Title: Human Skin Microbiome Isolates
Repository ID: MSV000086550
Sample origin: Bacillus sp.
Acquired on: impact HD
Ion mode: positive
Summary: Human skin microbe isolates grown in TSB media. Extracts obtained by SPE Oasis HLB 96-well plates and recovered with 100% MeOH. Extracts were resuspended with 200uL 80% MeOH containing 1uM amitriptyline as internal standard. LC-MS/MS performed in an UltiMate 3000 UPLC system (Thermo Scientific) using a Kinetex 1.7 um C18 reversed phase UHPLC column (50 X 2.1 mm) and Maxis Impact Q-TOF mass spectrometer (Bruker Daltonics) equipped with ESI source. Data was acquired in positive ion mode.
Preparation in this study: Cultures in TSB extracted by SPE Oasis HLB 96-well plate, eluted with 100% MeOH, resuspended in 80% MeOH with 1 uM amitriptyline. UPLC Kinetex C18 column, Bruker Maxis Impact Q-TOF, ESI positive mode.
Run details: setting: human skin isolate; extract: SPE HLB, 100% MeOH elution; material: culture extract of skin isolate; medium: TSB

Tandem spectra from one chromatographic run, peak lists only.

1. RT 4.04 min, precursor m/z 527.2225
# ProductMz, I
423.2074, 100
424.2135, 31
425.2201, 15
229.0704, 8
405.1968, 8
379.1811, 6
129.0820, 6
136.0521, 5
130.9785, 5
148.9913, 5
84.0185, 4
70.0365, 4
171.0573, 4
110.0457, 4
143.0635, 4
406.2123, 4
217.1090, 4
527.2250, 4
257.0605, 3
155.0627, 3
115.0637, 3
184.1891, 3
86.0698, 3
380.1854, 3

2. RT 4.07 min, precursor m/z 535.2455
# ProductMz, I
535.2444, 100
526.2388, 18
526.7399, 14
513.2321, 11
521.2459, 7
513.7330, 7
527.2405, 6
504.2260, 5
521.7468, 4
504.7257, 4
520.2391, 4
517.2326, 3
517.7325, 3
520.7394, 3
514.2329, 3
512.7373, 2
512.2394, 2
511.2341, 2
522.2495, 2
527.7371, 2
184.1881, 2
136.0538, 2
505.2271, 1
499.2351, 1
498.2262, 1
506.2373, 1
518.2358, 1
499.7367, 1
477.7313, 1
511.7343, 1
495.7198, 1
464.2232, 1
503.7320, 1
497.2310, 1
506.7377, 1
490.7266, 1

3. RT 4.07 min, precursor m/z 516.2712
# ProductMz, I
184.1877, 100
136.0531, 89
227.0869, 27
209.1732, 19
199.0911, 16
233.0775, 16
314.1235, 15
278.1013, 15
250.1041, 14
185.1912, 13
296.1119, 13
397.1644, 11
137.0565, 11
279.0877, 10
261.0736, 10
340.2498, 9
87.0278, 9
415.1803, 8
307.0810, 8
396.1798, 7
70.0355, 7
379.1543, 6
441.3023, 6
392.1477, 6
414.1909, 6
396.2789, 6
195.0592, 6
119.0247, 6
107.0243, 5
432.2059, 5
327.2551, 5
323.2228, 5
366.1235, 5
320.1141, 5
376.1055, 5
226.2015, 5

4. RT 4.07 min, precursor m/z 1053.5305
# ProductMz, I
1053.5302, 100
535.2455, 71
535.7466, 39
536.2480, 15
1031.5481, 13
1014.5239, 9
1032.5544, 8
1025.4647, 6
1015.5230, 5
1026.4719, 4
997.4980, 4
536.7485, 4
995.4555, 4
1033.5492, 3
996.5193, 3
1013.5325, 3
1051.0205, 3
998.4971, 2
526.2418, 2
537.2461, 2
996.4610, 2

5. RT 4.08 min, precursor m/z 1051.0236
# ProductMz, I
535.2452, 100
535.7471, 49
1031.5472, 37
1032.5511, 21
1014.5233, 18
536.2476, 17
1051.0237, 11
1015.5297, 10
1025.4652, 9
997.4950, 8
1013.5372, 8
1033.5504, 7
1026.4733, 5
998.4983, 5
536.7492, 5
996.5076, 5
995.5151, 4
995.4586, 4
1016.5273, 3

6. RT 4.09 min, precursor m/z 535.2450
# ProductMz, I
535.2448, 100
526.2390, 17
526.7394, 14
513.2314, 11
513.7328, 8
521.2471, 7
527.2405, 6
504.2264, 5
521.7476, 5
520.2383, 5
504.7258, 4
517.2344, 4
517.7319, 3
520.7419, 2
512.7371, 2
514.2368, 2
498.2268, 2
527.7407, 2
512.2394, 2
505.2284, 2
136.0532, 2
184.1878, 2
499.2299, 2
198.2042, 2
518.2344, 1
522.2518, 1
506.2375, 1
511.7348, 1
306.0829, 1
495.2208, 1
497.2322, 1
503.7304, 1
511.2333, 1
477.7310, 1
505.7274, 1
495.7185, 1

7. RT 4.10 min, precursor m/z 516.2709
# ProductMz, I
184.1878, 100
136.0537, 91
227.0872, 30
209.1730, 16
199.0905, 16
185.1912, 16
278.1007, 15
233.0773, 15
250.1050, 15
314.1243, 15
137.0565, 12
397.1649, 12
296.1132, 11
70.0364, 10
87.0281, 10
261.0723, 9
379.1531, 8
415.1801, 8
340.2497, 7
307.0827, 7
279.0855, 6
503.3173, 6
228.0898, 6
432.2043, 6
107.0241, 6
195.0590, 6
167.0621, 6
396.1815, 5
324.1084, 5
414.1920, 5
358.0983, 5
441.2998, 5
320.1139, 5
285.2431, 5
375.1241, 5
74.0314, 5

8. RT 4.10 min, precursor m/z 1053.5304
# ProductMz, I
1053.5300, 100
535.2454, 68
535.7469, 38
536.2486, 14
1031.5498, 12
1014.5248, 7
1032.5505, 7
1025.4679, 6
997.5013, 4
1015.5251, 4
995.4583, 4
1026.4725, 4
536.7489, 3
1033.5479, 3
1013.5348, 2
996.4627, 2
526.2397, 2
537.2424, 2
996.5168, 2
998.4984, 2

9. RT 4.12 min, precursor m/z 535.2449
# ProductMz, I
535.2446, 100
526.2389, 19
526.7394, 15
513.2338, 13
513.7325, 9
521.2455, 8
527.2396, 7
504.7274, 5
504.2276, 5
520.2390, 4
521.7493, 4
517.7338, 3
517.2340, 3
514.2329, 3
520.7386, 3
512.7363, 3
512.2419, 2
505.2250, 2
306.0818, 2
498.2267, 2
198.2056, 2
506.2421, 2
499.2330, 2
511.2344, 2
511.7327, 2
184.1880, 2
418.6898, 2
522.2461, 2
408.1986, 2
518.2325, 2
136.0529, 2
505.7265, 1
70.0354, 1
495.7179, 1
396.6876, 1
455.7158, 1

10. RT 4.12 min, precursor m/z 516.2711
# ProductMz, I
184.1882, 100
136.0533, 74
227.0874, 25
209.1729, 17
278.1015, 16
185.1916, 15
314.1255, 14
296.1107, 12
199.0900, 12
250.1035, 12
233.0774, 11
414.1925, 11
397.1649, 11
415.1738, 9
340.2527, 9
70.0353, 8
137.0576, 8
107.0258, 7
441.3037, 7
87.0279, 7
191.1622, 6
189.0677, 6
396.1809, 6
261.0750, 6
432.2049, 6
171.0593, 5
379.1539, 5
285.2438, 5
327.2541, 5
323.2218, 5
307.0801, 5
228.0879, 4
320.1162, 4
309.2420, 4
226.1988, 4
161.0738, 4

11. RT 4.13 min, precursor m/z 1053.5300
# ProductMz, I
1053.5320, 100
535.2451, 44
535.7470, 24
536.2472, 9
1031.5566, 6
1025.4667, 5
1014.5240, 5
997.4954, 3
1026.4667, 3
536.7498, 3
1032.5371, 3
1033.5527, 3
1013.5326, 2
1015.5233, 2
998.5109, 2
996.5266, 2
1051.0189, 1
526.2374, 1

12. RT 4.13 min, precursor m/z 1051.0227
# ProductMz, I
535.2440, 100
535.7455, 52
1031.5475, 26
1014.5173, 23
536.2495, 19
1032.5531, 17
997.5012, 11
1015.5395, 9
1025.4700, 9
1013.5447, 8
1033.5483, 8
998.4987, 6
536.7479, 6
1026.4586, 4
1034.5552, 4
1016.5327, 4
996.5203, 4
565.3661, 4
995.5300, 4
537.2492, 3
970.5138, 3

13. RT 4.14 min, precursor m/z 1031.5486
# ProductMz, I
1031.5476, 100
1014.5255, 77
997.5023, 49
1015.5238, 42
996.5125, 28
1013.5354, 26
998.4993, 24
227.0870, 22
314.1240, 15
184.1877, 15
979.4845, 14
995.5214, 14
1016.5300, 14
754.4389, 12
279.0859, 12
327.2560, 9
340.2497, 8
737.4103, 8
296.1143, 8
397.1687, 8
617.3608, 8
441.3037, 8
278.1012, 8
999.4990, 7
980.4828, 7
493.3003, 7
978.5021, 7
1003.5502, 7
604.3681, 7
394.1173, 6
199.0919, 6
379.1510, 5
528.3355, 5
969.5096, 5
307.0813, 5
986.5270, 5

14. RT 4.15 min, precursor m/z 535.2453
# ProductMz, I
535.2442, 100
526.7396, 16
526.2378, 16
513.2295, 12
513.7334, 11
521.2458, 9
527.2386, 7
504.7268, 5
504.2242, 5
136.0525, 5
520.2438, 4
521.7450, 4
517.7325, 3
520.7398, 3
514.2307, 3
455.7161, 3
522.2540, 3
517.2352, 3
518.2277, 2
490.2247, 2
418.6942, 2
511.7371, 2
512.2361, 2
120.0575, 2
198.2047, 2
505.2271, 2
70.0351, 2
387.6828, 2
512.7387, 2
506.2386, 2
478.2231, 2
495.2209, 2
184.1864, 2
116.0454, 2
197.1125, 2
477.7297, 2

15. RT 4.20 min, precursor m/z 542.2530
# ProductMz, I
542.2527, 100
533.2471, 16
533.7472, 14
520.2402, 11
520.7414, 8
528.2547, 6
534.2472, 5
528.7576, 5
511.2342, 5
511.7354, 4
527.2478, 3
524.7410, 3
527.7505, 3
524.2394, 3
519.2487, 3
519.7450, 2
521.2415, 2
512.2369, 2
198.2049, 2
529.2581, 2
518.7410, 1
518.2438, 1
506.2405, 1
525.2418, 1
403.6992, 1
502.2266, 1
502.7252, 1
484.7369, 1
505.2337, 1
425.6990, 1
136.0539, 1
534.7457, 1
381.6852, 1
512.7369, 1
505.7346, 1
497.2359, 1

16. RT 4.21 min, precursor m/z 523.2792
# ProductMz, I
198.2046, 100
136.0537, 83
227.0872, 25
199.2080, 16
278.1016, 15
314.1243, 15
233.0774, 12
199.0905, 12
250.1050, 11
296.1127, 10
397.1642, 10
137.0565, 9
414.1913, 8
87.0284, 8
415.1808, 8
307.0819, 7
70.0353, 7
261.0741, 7
354.2667, 7
240.2180, 7
223.1894, 6
396.1792, 6
517.3314, 6
299.2596, 6
279.0873, 6
107.0246, 5
119.0257, 5
432.2056, 5
375.1217, 5
410.2988, 5
205.1782, 4
167.0627, 4
195.0600, 4
309.2426, 4
341.2710, 4
366.1225, 4

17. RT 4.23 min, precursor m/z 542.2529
# ProductMz, I
542.2525, 100
533.2482, 17
533.7473, 14
520.2407, 11
528.2542, 7
520.7405, 6
534.2498, 6
511.2337, 5
527.2461, 4
528.7552, 4
524.7405, 3
511.7335, 3
524.2417, 3
527.7493, 2
519.7442, 2
521.2431, 2
198.2048, 2
506.2402, 2
519.2473, 2
518.2421, 2
512.2330, 2
529.2560, 2
534.7460, 1
505.2337, 1
525.2424, 1
498.2336, 1
502.7252, 1
136.0536, 1
513.2430, 1
477.7303, 1
506.7413, 1
502.2297, 1
403.6944, 1
381.6829, 1
306.0815, 1
471.2260, 1

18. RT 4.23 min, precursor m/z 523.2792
# ProductMz, I
198.2045, 100
136.0530, 96
227.0880, 27
278.1014, 17
199.0907, 17
199.2078, 13
250.1049, 13
296.1130, 12
233.0776, 11
87.0278, 11
397.1651, 10
137.0570, 10
314.1232, 10
354.2674, 10
414.1921, 8
396.1792, 7
379.1509, 7
223.1902, 7
261.0739, 6
410.2951, 6
517.3361, 6
423.2111, 6
107.0253, 6
307.0814, 6
341.2718, 6
415.1742, 6
392.1506, 6
70.0355, 5
323.2599, 5
366.1223, 5
199.0541, 5
188.0536, 5
167.0609, 5
279.0872, 5
119.0260, 5
309.2440, 5

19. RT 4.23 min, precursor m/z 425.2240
# ProductMz, I
425.2240, 100
259.0811, 12
407.2139, 6
130.9792, 4
148.9906, 3
149.0353, 2
260.0849, 2
408.2185, 2
217.1048, 2
389.2035, 2
246.1105, 2
313.1652, 2
245.1007, 1
163.0533, 1
98.9491, 1
205.0225, 1
213.0731, 1
163.0158, 1
363.2202, 1
259.1186, 1
167.0048, 1
150.9865, 1
351.9482, 1
129.0477, 1
390.2022, 1

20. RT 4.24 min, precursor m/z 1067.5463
# ProductMz, I
1067.5466, 100
542.2527, 48
542.7546, 28
543.2555, 11
1045.5609, 8
1028.5381, 5
1039.4825, 4
1046.5664, 4
1040.4844, 4
543.7576, 3
1011.5106, 3
1009.4675, 3
1029.5404, 2
1027.5521, 2
1047.5677, 2
1012.5189, 2
544.2542, 2
1010.4877, 2

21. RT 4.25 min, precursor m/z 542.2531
# ProductMz, I
542.2526, 100
533.2463, 17
533.7481, 13
520.2411, 12
520.7419, 7
528.2546, 7
511.2354, 6
534.2467, 5
528.7577, 5
511.7351, 4
527.2461, 4
524.2437, 4
521.2431, 3
527.7482, 3
524.7413, 3
519.7465, 2
512.2393, 2
506.2418, 2
403.6971, 2
534.7450, 2
513.2473, 2
198.2054, 2
505.2382, 2
529.2581, 2
70.0362, 1
518.7438, 1
512.7338, 1
518.2402, 1
519.2474, 1
502.2275, 1
525.2446, 1
477.7282, 1
502.7236, 1
306.0817, 1
504.7402, 1
381.1913, 1

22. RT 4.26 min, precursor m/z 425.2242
# ProductMz, I
425.2248, 100
130.9792, 26
148.9914, 15
259.0802, 12
167.0022, 8
407.2107, 7
112.9663, 5
393.9639, 4
98.9495, 4
313.1682, 2
373.9572, 2
260.0840, 2
246.1091, 2
245.1015, 2
413.9745, 2
217.1028, 2
331.9476, 2
415.9626, 2
353.9499, 2
389.2013, 1
247.9152, 1
100.9644, 1
86.9475, 1
259.1208, 1
116.9620, 1
408.2153, 1
291.9260, 1
125.9685, 1
423.2097, 1
391.9691, 1
292.9107, 1
260.1190, 1
289.9328, 1

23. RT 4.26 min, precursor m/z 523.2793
# ProductMz, I
198.2043, 100
136.0535, 93
227.0883, 28
199.2084, 18
278.1004, 18
314.1242, 17
70.0354, 16
296.1141, 13
137.0583, 13
233.0764, 12
397.1650, 12
307.0856, 12
87.0274, 11
199.0919, 11
261.0752, 10
250.0998, 10
129.0796, 9
228.0964, 9
423.2111, 9
432.2095, 9
155.0620, 9
354.2661, 9
398.1678, 8
107.0228, 8
119.0256, 8
130.9779, 8
521.3338, 8
415.1748, 8
223.1866, 8
120.0560, 8
407.2113, 7
279.0853, 7
379.1526, 7
487.1813, 7
299.2559, 7
366.1240, 7

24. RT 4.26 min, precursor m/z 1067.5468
# ProductMz, I
1067.5459, 100
542.2530, 20
542.7571, 15
543.2573, 5
1046.5625, 3
1045.5631, 3
544.2525, 2
1009.4598, 2
1011.5146, 2
1029.5490, 2
1039.4874, 2
543.7577, 2
520.7471, 2
120.0551, 1
1010.5003, 1
1028.5319, 1
1041.4977, 1
86.0665, 1
1012.5190, 1
1040.5055, 1
1047.5919, 1
1064.5527, 1
1009.5514, 1
533.7485, 1
586.3577, 1
115.0591, 1
542.5966, 1
992.4520, 1

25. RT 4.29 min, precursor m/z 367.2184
# ProductMz, I
155.0651, 100
193.0835, 90
129.0467, 73
105.0445, 72
221.0806, 71
131.0626, 70
181.0824, 70
169.0809, 69
167.0658, 69
154.0568, 63
143.0640, 55
157.0804, 55
239.0919, 53
195.0990, 51
145.0795, 50
178.0589, 49
141.0483, 48
91.0276, 45
179.0653, 42
117.0458, 42
153.0488, 41
209.1159, 40
183.0984, 38
133.0427, 36
207.0995, 35
119.0252, 32
165.0503, 30
197.1143, 28
128.0389, 27
119.0616, 27
182.0897, 26
194.0880, 26
171.0972, 24
156.0717, 23
168.0730, 22
238.1556, 21

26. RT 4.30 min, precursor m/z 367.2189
# ProductMz, I
155.0651, 100
167.0657, 85
193.0834, 83
105.0448, 74
129.0468, 73
169.0815, 66
131.0629, 64
154.0570, 60
221.0800, 59
181.0823, 57
143.0637, 52
117.0460, 51
91.0275, 50
145.0796, 43
153.0494, 42
195.0995, 41
239.0922, 40
209.1163, 40
133.0422, 40
179.0666, 39
183.0978, 39
178.0596, 38
157.0804, 38
141.0479, 37
197.1147, 29
156.0707, 28
207.0991, 28
165.0501, 27
182.0894, 27
119.0257, 27
93.0436, 27
168.0731, 27
128.0392, 27
171.0966, 26
119.0614, 25
194.0888, 23

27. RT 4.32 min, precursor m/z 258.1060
# ProductMz, I
198.2051, 100
130.9793, 41
148.9906, 36
98.9497, 20
116.9613, 19
155.0626, 17
199.2083, 15
167.0030, 13
193.0832, 13
179.0637, 12
221.0792, 10
178.0598, 10
203.0692, 9
239.0944, 8
154.0565, 8
143.0631, 7
134.9741, 7
153.0473, 7
133.0807, 6
211.0957, 6
105.0449, 6
167.0639, 6
156.0688, 5
247.0521, 5
130.0527, 5
150.9490, 5
117.0446, 5
223.0327, 5
91.0262, 5
249.0243, 5
107.0604, 5
131.0603, 5
150.9857, 4
97.0757, 4
136.0580, 4
165.0530, 4

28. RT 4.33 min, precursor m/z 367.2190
# ProductMz, I
105.0446, 100
155.0647, 98
131.0628, 85
129.0468, 84
167.0658, 82
169.0813, 77
181.0821, 77
117.0461, 75
91.0278, 71
193.0839, 70
154.0574, 67
143.0639, 64
141.0474, 62
221.0797, 56
157.0807, 55
153.0495, 53
133.0426, 52
178.0588, 52
145.0805, 51
195.0990, 50
183.0982, 47
209.1172, 44
179.0661, 43
168.0719, 40
156.0712, 39
119.0255, 36
171.0970, 36
165.0507, 35
197.1143, 34
207.1002, 34
128.0393, 33
119.0613, 32
223.1325, 32
239.0929, 30
115.0294, 29
79.0267, 29

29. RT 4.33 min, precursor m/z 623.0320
# ProductMz, I
540.0040, 100
623.0315, 86
477.9852, 39
558.0146, 34
393.9641, 23
475.9894, 23
455.9829, 18
413.9707, 15
415.9668, 13
331.9437, 12
541.0073, 9
351.9516, 9
289.9316, 7
457.9775, 7
269.9250, 5
290.9166, 5
353.9472, 5
373.9568, 4
333.9418, 4
329.9482, 4
287.9348, 4
478.9836, 4
291.9270, 4
309.9413, 4
125.9689, 4

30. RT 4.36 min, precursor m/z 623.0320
# ProductMz, I
540.0037, 100
623.0313, 83
477.9855, 38
558.0142, 35
393.9638, 25
475.9893, 24
455.9824, 21
413.9703, 15
415.9662, 15
331.9448, 13
351.9514, 10
541.0060, 10
289.9323, 7
457.9785, 6
373.9577, 5
353.9463, 5
333.9402, 5
291.9267, 5
290.9161, 5
287.9362, 5
395.9609, 5
125.9681, 5
269.9246, 5
311.9374, 4
478.9832, 4
245.9232, 4
349.9566, 4
329.9483, 4
391.9678, 4
559.0177, 3

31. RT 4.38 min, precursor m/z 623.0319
# ProductMz, I
540.0040, 100
623.0315, 83
477.9855, 42
558.0153, 34
393.9638, 24
475.9905, 24
455.9827, 23
413.9706, 16
415.9662, 14
331.9442, 12
351.9509, 9
541.0057, 9
289.9317, 8
457.9794, 7
353.9478, 6
290.9154, 6
269.9246, 6
373.9562, 5
291.9272, 5
287.9354, 5
125.9686, 4
395.9607, 4
311.9378, 4
329.9489, 4
333.9395, 4
352.9373, 4
309.9414, 4
274.9197, 4

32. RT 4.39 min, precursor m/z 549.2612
# ProductMz, I
549.2607, 100
540.2562, 17
540.7559, 14
527.2469, 12
527.7486, 8
535.2611, 6
541.2560, 5
535.7628, 5
518.2426, 5
518.7430, 4
534.2547, 4
526.2555, 3
531.2510, 3
528.2556, 2
534.7552, 2
526.7546, 2
531.7448, 2
541.7542, 2
536.2651, 2
212.2218, 2
306.0811, 2
136.0527, 2
520.2488, 1
512.2433, 1
509.2345, 1
509.7356, 1
528.7488, 1
542.2580, 1
519.2462, 1
401.7074, 1
532.2490, 1
525.7551, 1
513.2493, 1
525.2495, 1
542.7566, 1
387.6988, 1

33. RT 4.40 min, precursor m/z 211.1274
# ProductMz, I
138.1052, 100
154.0529, 85
211.1279, 63
98.0340, 50
70.0363, 45
183.1310, 41
114.0670, 28
86.0693, 17
127.0649, 11
72.0172, 10
155.1325, 9
116.9891, 8
137.0468, 8
153.0457, 7
140.1210, 7
155.0561, 6

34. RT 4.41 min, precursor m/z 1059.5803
# ProductMz, I
1059.5778, 100
1042.5560, 78
1025.5297, 47
1043.5581, 44
1041.5688, 27
1024.5499, 25
1026.5309, 25
1023.5604, 18
227.0883, 14
1044.5576, 14
1007.5188, 11
212.2211, 10
782.4666, 10
1027.5347, 9
314.1244, 8
278.1014, 8
1006.5287, 7
469.3349, 7
296.1134, 7
397.1650, 7
1008.5186, 6
1031.5831, 6
279.0868, 6
997.5350, 5
531.3521, 5
1014.5610, 5
199.0913, 5
368.2834, 5
521.3325, 5
379.1540, 5
355.2873, 4
765.4482, 4
645.3951, 4
945.5340, 4
632.4017, 4
341.1380, 4

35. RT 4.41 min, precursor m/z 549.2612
# ProductMz, I
549.2603, 100
540.7543, 14
540.2555, 14
527.2491, 12
527.7483, 8
518.2426, 6
535.2628, 6
541.2549, 5
535.7675, 4
534.2537, 4
518.7424, 4
531.2499, 3
534.7548, 3
528.2495, 3
526.7527, 3
526.2529, 2
531.7455, 2
212.2209, 2
541.7549, 2
532.2480, 2
512.2396, 2
519.2394, 2
491.7456, 1
520.2496, 1
536.2629, 1
519.7446, 1
509.7355, 1
509.2363, 1
525.7472, 1
432.7036, 1
512.7429, 1
492.2461, 1
525.2480, 1
484.7408, 1
513.2491, 1
136.0536, 1

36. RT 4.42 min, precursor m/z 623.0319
# ProductMz, I
540.0037, 100
623.0313, 89
477.9850, 39
558.0144, 33
475.9895, 23
393.9636, 22
455.9826, 20
413.9709, 15
415.9665, 14
331.9440, 13
541.0063, 10
351.9515, 9
289.9319, 7
457.9789, 6
287.9364, 6
353.9475, 5
269.9239, 5
333.9403, 4
291.9272, 4
329.9496, 4
373.9561, 4
290.9156, 4
478.9838, 4
125.9688, 4
395.9596, 4

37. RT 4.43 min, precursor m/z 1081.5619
# ProductMz, I
1081.5608, 100
549.2606, 42
549.7611, 24
550.2618, 8
1059.5807, 6
1042.5521, 5
1053.5015, 4
1043.5530, 3
1060.5868, 3
1054.5009, 3
1023.4866, 3
1025.5311, 2
550.7619, 2
551.2577, 2
1026.5432, 2
540.7576, 2
1041.5619, 2
1024.5332, 2
540.2586, 1

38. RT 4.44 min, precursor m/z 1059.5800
# ProductMz, I
1059.5782, 100
1042.5552, 85
1025.5321, 55
1043.5565, 45
1041.5645, 27
1024.5461, 26
1026.5322, 22
227.0874, 18
1023.5544, 17
1044.5579, 15
1007.5208, 13
212.2208, 12
314.1256, 11
278.1027, 10
1027.5371, 10
782.4668, 9
279.0862, 8
1008.5226, 8
296.1122, 8
469.3360, 8
1006.5346, 8
199.0913, 7
1031.5834, 7
645.3984, 6
307.0813, 6
997.5345, 6
783.4700, 6
397.1645, 5
368.2841, 5
531.3530, 5
1014.5601, 5
351.2544, 5
379.1553, 5
765.4373, 5
747.4418, 5
521.3381, 5

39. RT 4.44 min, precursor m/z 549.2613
# ProductMz, I
549.2606, 100
540.2557, 19
540.7553, 15
527.2469, 14
527.7499, 9
518.2421, 6
535.2615, 6
541.2567, 6
535.7628, 5
536.2650, 4
534.2548, 4
518.7421, 4
531.2493, 4
534.7562, 3
528.2462, 3
526.7543, 3
532.2469, 2
525.2498, 2
531.7516, 2
212.2209, 2
525.7530, 2
526.2617, 2
520.2519, 2
410.7080, 2
504.7383, 2
513.2510, 2
504.2383, 2
182.0990, 2
512.2487, 1
519.7413, 1
505.7508, 1
541.7550, 1
478.7410, 1
509.7274, 1
511.2554, 1
517.7505, 1

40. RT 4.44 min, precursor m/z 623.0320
# ProductMz, I
540.0037, 100
623.0314, 83
477.9848, 37
558.0149, 34
393.9636, 24
475.9895, 23
455.9831, 20
413.9707, 16
331.9440, 13
415.9662, 13
541.0057, 10
351.9508, 10
289.9320, 7
457.9800, 6
269.9250, 5
290.9161, 5
125.9683, 4
353.9478, 4
274.9197, 4
373.9569, 4
329.9476, 4
333.9396, 4
287.9363, 4
291.9267, 4
311.9368, 4
391.9664, 4
395.9589, 4
